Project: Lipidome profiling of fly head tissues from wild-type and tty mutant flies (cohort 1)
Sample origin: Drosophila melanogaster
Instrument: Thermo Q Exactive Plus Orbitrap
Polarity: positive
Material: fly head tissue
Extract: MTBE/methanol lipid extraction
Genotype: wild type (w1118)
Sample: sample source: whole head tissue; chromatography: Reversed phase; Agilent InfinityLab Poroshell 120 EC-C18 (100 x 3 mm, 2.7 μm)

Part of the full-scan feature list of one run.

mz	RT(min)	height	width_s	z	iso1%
365.378	14.24	5.7e4	3	-	-
550.492	14.25	3.6e5	11	1	20
708.582	14.25	2.2e5	11	-	-
613.550	14.25	1.4e5	9	-	-
325.274	14.25	8.7e4	11	-	-
479.483	14.25	8.7e4	4	-	-
587.521	14.25	6.1e4	9	-	-
659.513	14.25	5.6e4	4	-	-
569.570	14.26	5.6e5	12	1	21
377.320	14.26	3.4e5	11	-	-
572.525	14.26	2.6e5	13	-	-
576.507	14.26	1.7e5	11	1	34
626.526	14.26	1.4e5	8	-	-
382.316	14.26	7.6e4	13	-	-
540.536	14.26	5.9e4	8	-	-
327.289	14.26	5.8e4	18	-	-
699.597	14.27	1.4e5	12	-	-
857.711	14.27	1.3e5	10	-	-
586.505	14.27	1.2e5	13	-	-
600.510	14.27	1.1e5	10	-	-
798.638	14.27	9.1e4	7	-	-
668.619	14.27	8.6e4	9	-	-
795.570	14.27	6.8e4	8	-	-
565.556	14.27	6.0e4	4	-	-
464.293	14.27	5.9e4	6	-	-
563.559	14.27	5.1e4	5	-	-
638.573	14.27	2.6e5	12	-	-
666.687	14.28	1.4e5	15	-	-
843.695	14.28	1.0e5	10	-	-
644.417	14.28	9.9e4	8	-	-
700.572	14.28	8.7e4	23	-	-
755.623	14.28	6.5e4	3	-	-
873.705	14.28	6.0e4	5	-	-
605.455	14.28	5.5e4	5	-	-
399.178	14.28	5.4e4	6	-	-
558.500	14.28	5.0e4	3	-	-
580.567	14.29	4.3e5	10	1	46
794.567	14.29	1.5e5	15	-	-
612.593	14.29	1.2e5	17	-	-
652.672	14.29	1.1e5	13	-	-
